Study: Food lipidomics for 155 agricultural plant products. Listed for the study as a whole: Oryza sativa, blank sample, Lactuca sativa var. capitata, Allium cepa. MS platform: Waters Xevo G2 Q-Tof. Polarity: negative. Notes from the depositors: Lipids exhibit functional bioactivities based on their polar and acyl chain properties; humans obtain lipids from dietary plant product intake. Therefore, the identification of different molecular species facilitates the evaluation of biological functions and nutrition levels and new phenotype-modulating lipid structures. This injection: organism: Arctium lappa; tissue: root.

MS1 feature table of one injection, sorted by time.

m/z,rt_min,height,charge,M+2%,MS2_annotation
210.9482,0.11,8.5e2,-,-,
187.8620,0.12,6.7e2,-,-,
210.9488,0.21,6.3e2,-,-,
178.8431,0.22,1.1e3,-,-,
665.2151,0.22,6.6e2,-,-,
404.1057,0.23,3.1e3,1,-,
377.0885,0.23,1.2e3,-,-,
503.1625,0.24,1.3e3,1,-,
341.1085,0.25,1.3e4,1,-,
146.9665,0.25,7.5e2,-,-,
179.0557,0.26,2.4e3,-,-,
387.1135,0.26,1.8e3,-,-,
112.9876,0.26,8.3e2,-,-,
161.0460,0.26,6.1e2,-,-,
113.0246,0.27,1.1e3,-,-,
180.0607,0.27,6.2e2,-,-,
203.0820,0.28,2.0e3,-,-,
164.0719,0.28,8.6e2,-,-,
143.0344,0.28,6.8e2,-,-,
367.1057,0.29,1.4e3,-,-,
142.9971,0.30,1.3e3,-,-,
173.0085,0.30,1.2e3,-,-,
473.1616,0.30,7.5e2,-,-,
131.0454,0.30,7.5e2,-,-,
404.1055,0.31,2.9e3,-,-,
137.0242,0.31,2.1e3,-,-,
177.0555,0.31,3.0e3,-,-,
377.0862,0.31,2.2e3,-,-,
379.0875,0.31,6.5e2,-,-,
178.8417,0.32,1.4e3,-,-,
180.8425,0.32,6.8e2,-,-,
221.0450,0.32,4.9e3,1,-,
144.0452,0.33,6.6e2,-,-,
515.1221,0.33,7.4e2,1,-,
180.8399,0.39,5.8e2,-,-,
180.9223,0.40,1.6e3,-,-,
182.9229,0.40,9.6e2,-,-,
190.9257,0.40,5.7e2,-,-,
146.9387,0.41,8.4e2,-,-,
132.8676,0.41,6.8e2,-,-,
134.8651,0.41,6.8e2,-,-,
190.9285,0.41,5.9e2,-,-,
206.9718,0.42,7.4e2,-,-,
109.0414,0.43,6.2e2,-,-,
178.8405,0.43,1.1e3,-,-,
210.9494,0.44,6.5e2,-,-,
178.8428,0.45,1.1e3,-,-,
180.8391,0.46,7.4e2,-,-,
109.0397,0.54,6.2e2,-,-,
178.8422,0.72,1.6e3,-,-,
109.0401,0.74,6.2e2,-,-,
160.8415,0.74,6.1e2,-,-,
187.8617,0.79,6.9e2,-,-,
309.2050,0.79,5.8e2,-,-,
134.8639,0.80,5.8e2,-,-,
180.8392,0.83,6.7e2,-,-,
210.9498,0.86,8.7e2,-,-,
178.8404,0.92,1.3e3,-,-,
176.8436,0.95,1.2e3,-,-,
132.8685,1.00,6.5e2,-,-,
160.8431,1.05,8.2e2,-,-,
178.8415,1.06,1.6e3,-,-,
162.8392,1.09,5.6e2,-,-,
180.8412,1.11,6.4e2,-,-,
178.8436,1.13,1.1e3,-,-,
180.8393,1.17,5.6e2,-,-,
109.0386,1.20,6.9e2,-,-,
210.9510,1.21,6.1e2,-,-,
180.8402,1.21,7.4e2,-,-,
180.8406,1.34,6.8e2,-,-,
160.8430,1.36,7.3e2,-,-,
176.8441,1.47,7.9e2,-,-,
295.2289,1.47,5.7e2,-,-,
180.8406,1.52,6.7e2,-,-,
109.0423,1.54,6.8e2,-,-,
176.8436,1.56,7.0e2,-,-,
176.8432,1.64,8.4e2,-,-,
180.8372,1.70,7.4e2,-,-,
162.8389,1.71,6.6e2,-,-,
476.2756,1.73,7.8e2,-,-,
109.0408,1.73,6.6e2,-,-,
160.8448,1.75,8.6e2,-,-,
180.8405,1.76,6.1e2,-,-,
485.2814,1.80,1.1e4,1,6,
176.8444,1.84,1.2e3,-,-,
162.8396,1.88,6.0e2,-,-,
452.2791,1.92,8.4e2,-,-,
187.8653,1.94,6.1e2,-,-,
162.8407,1.97,6.4e2,-,-,
180.8410,2.03,7.7e2,-,-,
176.8417,2.08,7.1e2,-,-,
693.4481,2.08,5.7e2,-,-,
197.8087,2.09,5.9e2,-,-,
180.8368,2.10,8.1e2,-,-,
610.3707,2.16,9.1e3,1,8,
550.3527,2.16,1.1e3,1,-,
493.2924,2.17,1.4e3,1,-,
109.0353,2.18,7.0e2,-,-,
600.3430,2.20,9.1e2,-,-,
662.3378,2.21,5.8e2,-,-,
271.2291,2.25,5.9e2,-,-,
176.8426,2.27,9.8e2,-,-,
187.8628,2.27,5.8e2,-,-,
178.8420,2.29,1.7e3,-,-,
180.8401,2.30,6.8e2,-,-,
455.3528,2.35,7.7e2,1,-,
695.4618,2.37,6.0e2,1,-,
277.2156,2.38,1.3e4,1,-,
278.2171,2.38,2.3e3,-,-,
671.4628,2.41,5.6e2,1,-,
162.8406,2.48,6.4e2,-,-,
197.8070,2.51,5.7e2,-,-,
160.8414,2.54,6.1e2,-,-,
695.4571,2.56,5.6e2,-,-,
693.4512,2.61,7.0e2,-,-,
219.8441,2.66,6.1e2,-,-,
279.2321,2.67,2.1e4,1,2,
176.8422,2.67,1.5e3,-,-,
180.8391,2.67,9.0e2,-,-,
425.1632,2.67,6.0e2,-,-,
178.8407,2.68,1.9e3,-,-,
180.8371,2.68,9.5e2,-,-,
160.8414,2.69,5.6e2,-,-,
195.8108,2.72,7.9e2,-,-,
197.8072,2.72,6.7e2,-,-,
695.4682,2.78,6.2e2,-,-,
180.8396,2.79,8.3e2,-,-,
671.4637,2.80,7.2e2,-,-,
197.8070,2.85,5.8e2,-,-,
255.2319,2.88,1.3e3,-,-,
109.0396,2.88,7.6e2,-,-,
695.4660,2.93,7.6e2,-,-,
197.8084,2.93,6.4e2,-,-,
219.8457,2.94,7.0e2,-,-,
695.4559,2.98,1.1e3,-,-,
195.8072,2.98,6.0e2,-,-,
834.5280,2.98,5.7e2,-,-,
176.8424,3.01,1.1e3,-,-,
693.4495,3.01,6.5e2,-,-,
695.4706,3.04,6.8e2,-,-,
197.8058,3.07,7.6e2,-,-,
671.4645,3.07,7.9e2,-,-,
695.4629,3.08,9.4e2,-,-,
109.0384,3.10,6.7e2,-,-,
619.4191,3.18,9.6e2,-,-,
671.4557,3.19,6.5e2,-,-,
837.4829,3.20,3.9e3,1,16,
837.4764,3.21,3.4e3,1,18,
696.4643,3.22,5.9e2,-,-,
853.4879,3.23,9.9e2,-,-,
180.8384,3.24,7.0e2,-,-,
607.4197,3.25,5.0e3,-,-,
597.3925,3.25,1.7e3,1,34,
608.4272,3.27,1.4e3,-,-,
599.3821,3.27,6.5e2,-,-,
671.4653,3.28,8.6e2,-,-,
176.8413,3.28,1.5e3,-,-,
695.4620,3.28,8.7e2,-,-,
609.3901,3.29,7.3e2,-,-,
619.4180,3.29,2.6e3,1,13,
197.8072,3.30,6.1e2,-,-,
693.4378,3.31,6.6e2,-,-,
736.4910,3.32,2.5e3,1,-,
195.8115,3.32,6.6e2,-,-,
199.8036,3.32,6.5e2,-,-,
283.2630,3.34,6.7e2,-,-,
180.8369,3.35,8.5e2,-,-,
671.4569,3.35,6.8e2,-,-,
693.4558,3.36,7.2e2,-,-,
693.4437,3.37,6.1e2,-,-,
839.4969,3.38,3.2e3,1,28,
621.4343,3.39,1.6e4,1,10,
611.4049,3.39,3.9e3,1,45,
855.4996,3.40,5.7e3,1,19,
367.3175,3.41,8.1e2,1,-,
695.4626,3.45,6.9e2,-,-,
671.4579,3.45,8.6e2,1,-,
693.4490,3.45,6.9e2,-,-,
738.5048,3.47,8.7e3,1,9,
836.4651,3.47,7.9e2,-,-,
705.4521,3.49,1.5e3,1,-,
998.5640,3.50,1.4e3,1,-,
815.4966,3.51,5.2e3,1,19,
971.5481,3.51,1.8e3,1,66,
1033.5460,3.51,1.5e3,1,-,
981.5755,3.52,1.1e4,1,18,
180.8404,3.52,8.2e2,-,-,
935.5690,3.53,1.0e3,1,-,
831.4986,3.54,1.2e4,1,15,PI 34:3; C43H77O13P [M-H]-
841.5108,3.55,1.6e3,1,-,
819.4976,3.56,2.5e3,1,15,
857.5150,3.57,6.9e3,1,19,
355.3197,3.57,3.6e3,1,-,
180.8364,3.57,6.4e2,-,-,
381.3351,3.60,1.3e4,1,4,
822.5256,3.61,9.0e3,1,16,PC 36:6; C44H76NO8P [M+HCOO]-
812.4987,3.61,8.9e2,-,-,
734.4737,3.62,5.4e3,1,-,
743.4836,3.62,5.1e3,1,12,
824.5398,3.64,1.0e3,1,-,
